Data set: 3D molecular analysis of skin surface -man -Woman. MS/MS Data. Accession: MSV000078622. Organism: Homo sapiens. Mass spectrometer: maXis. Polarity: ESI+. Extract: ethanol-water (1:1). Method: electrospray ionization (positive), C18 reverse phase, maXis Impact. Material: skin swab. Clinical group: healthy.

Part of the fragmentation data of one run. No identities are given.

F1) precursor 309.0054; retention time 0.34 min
123.054=0.337 | 130.054=0.300 | 132.106=0.350 | 139.988=0.200 | 146.022=0.319 | 147.000=0.350 | 147.044=0.219 | 151.199=0.194 | 165.050=0.325 | 166.057=0.238 | 173.016=0.231 | 178.057=0.369 | 182.083=1.000 | 183.084=0.375 | 191.025=0.344 | 200.192=0.219 | 201.009=0.200 | 207.118=0.319 | 210.029=0.250 | 212.038=0.206 | 213.086=0.200 | 218.873=0.200 | 236.092=0.244 | 236.970=0.319 | 237.028=0.256 | 238.028=0.300 | 238.059=0.369 | 258.044=0.206 | 262.030=0.213 | 262.861=0.256 | 263.065=0.231 | 269.027=0.288 | 276.160=0.325 | 303.981=0.206 | 304.081=0.300 | 307.167=0.294

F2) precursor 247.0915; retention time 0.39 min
99.006=0.455 | 118.088=1.000 | 130.054=0.435 | 132.109=0.485 | 135.006=0.293 | 143.120=0.303 | 166.087=0.505 | 172.995=0.313 | 173.032=0.525 | 175.114=0.333 | 180.041=0.606 | 184.097=0.586 | 199.048=0.212 | 212.094=0.263 | 220.053=0.384 | 230.101=0.475 | 231.092=0.323 | 241.820=0.576 | 245.089=0.333

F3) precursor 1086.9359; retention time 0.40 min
133.103=0.368 | 162.837=0.039 | 166.090=0.546 | 332.926=0.263 | 533.164=0.191 | 565.966=0.263 | 585.966=0.197 | 662.958=0.401 | 666.226=0.309 | 668.807=0.290 | 671.785=0.250 | 680.431=0.276 | 771.145=0.191 | 772.228=0.039 | 777.313=0.138 | 789.983=0.224 | 790.971=0.132 | 831.832=0.072 | 840.146=0.270 | 846.451=0.290 | 857.201=0.039 | 899.837=0.151 | 903.703=0.151 | 922.014=1.000 | 922.992=0.270 | 927.069=0.105 | 943.984=0.171

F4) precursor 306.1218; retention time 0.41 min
129.064=0.083 | 131.086=0.326 | 132.105=0.318 | 147.082=0.712 | 148.081=0.356 | 157.061=0.341 | 167.793=0.242 | 170.178=0.348 | 175.068=0.318 | 175.921=0.288 | 176.074=0.364 | 193.088=0.280 | 201.125=0.341 | 212.047=0.303 | 212.964=0.311 | 219.020=0.326 | 219.135=1.000 | 226.958=0.197 | 229.121=0.250 | 230.113=0.045 | 239.166=0.045 | 245.114=0.333 | 258.147=0.295 | 258.256=0.333 | 267.070=0.280 | 271.206=0.333 | 280.896=0.144 | 288.170=0.348 | 289.022=0.303 | 289.150=0.341 | 292.180=0.197 | 304.103=0.326

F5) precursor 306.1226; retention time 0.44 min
97.105=0.316 | 128.987=0.294 | 130.054=0.412 | 147.085=0.323 | 148.093=0.265 | 162.832=0.066 | 171.106=0.184 | 173.131=0.198 | 175.075=0.721 | 183.860=0.257 | 188.892=0.206 | 195.947=0.221 | 201.117=0.294 | 219.015=0.316 | 219.137=1.000 | 220.138=0.287 | 243.118=0.250 | 246.109=0.338 | 262.133=0.375 | 266.007=0.044 | 270.135=0.243 | 288.156=0.515 | 293.041=0.198

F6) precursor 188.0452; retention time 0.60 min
81.949=0.225 | 91.059=0.341 | 103.054=0.398 | 103.984=0.232 | 113.879=0.442 | 113.964=0.225 | 114.909=0.355 | 115.061=0.297 | 118.063=0.311 | 118.067=0.478 | 119.070=0.341 | 125.981=0.297 | 127.087=0.297 | 128.112=0.384 | 128.985=0.311 | 143.074=0.377 | 143.118=0.290 | 144.040=0.348 | 144.080=0.261 | 144.990=0.311 | 145.081=0.261 | 145.929=0.282 | 146.063=1.000 | 147.977=0.543 | 148.976=0.406 | 149.041=0.282 | 152.003=0.355 | 155.060=0.384 | 157.108=0.319 | 160.078=0.290 | 163.946=0.333 | 165.983=0.246 | 169.983=0.319 | 170.969=0.254 | 170.999=0.319 | 171.989=0.326

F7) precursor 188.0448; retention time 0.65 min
115.059=0.252 | 117.066=0.130 | 118.070=1.000 | 137.959=0.431 | 142.068=0.333 | 143.076=0.284 | 144.081=0.309 | 145.931=0.317 | 163.119=0.325 | 164.982=0.390 | 170.973=0.252 | 171.072=0.350

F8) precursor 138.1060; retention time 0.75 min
100.094=1.000 | 104.014=0.875 | 120.110=0.500 | 121.041=0.833 | 121.089=0.833 | 121.972=1.000 | 128.121=0.958 | 136.077=0.542

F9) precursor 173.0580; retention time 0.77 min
97.971=1.000 | 114.096=0.918 | 137.058=0.510 | 149.976=0.898 | 153.054=0.245 | 154.031=0.939 | 171.139=0.714

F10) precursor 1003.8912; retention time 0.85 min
117.870=0.028 | 444.219=0.153 | 557.735=0.149 | 676.829=0.167 | 694.866=0.205 | 747.218=0.135 | 757.578=0.181 | 852.286=0.102 | 913.620=0.149 | 919.814=0.149 | 922.036=0.135 | 926.767=0.135 | 931.796=0.140 | 943.679=0.153 | 943.998=1.000 | 944.994=0.112 | 946.212=0.060 | 948.790=0.177 | 981.930=0.116

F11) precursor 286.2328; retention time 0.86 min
107.087=0.362 | 111.119=0.638 | 116.114=0.672 | 142.122=0.672 | 164.918=0.500 | 224.104=1.000 | 225.130=0.414 | 244.943=0.586 | 249.008=0.293 | 266.257=0.586 | 267.281=0.586 | 284.174=0.776 | 284.218=0.552 | 284.292=0.655

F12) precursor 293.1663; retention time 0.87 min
102.943=0.072 | 140.106=0.190 | 140.122=0.176 | 142.123=0.167 | 143.046=0.109 | 160.134=1.000 | 161.062=0.195 | 161.143=0.240 | 186.180=0.027 | 189.042=0.163 | 201.083=0.199 | 205.022=0.176 | 273.225=0.185 | 273.284=0.099 | 291.120=0.131 | 291.228=0.118
